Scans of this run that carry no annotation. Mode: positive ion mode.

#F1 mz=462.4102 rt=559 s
strong (>30%): 311.2939 462.4095
weak (<5%): 95.0855 312.2987

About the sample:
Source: Homo sapiens
Acquired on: Q Exactive
Study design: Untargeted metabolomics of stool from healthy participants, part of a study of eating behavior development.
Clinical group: healthy
Extract: ethanol-water (9:1)
Material: stool
Method: C18 RP-UHPLC, Q Exactive, positive mode
Dataset: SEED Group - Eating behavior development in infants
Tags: Metabolomics
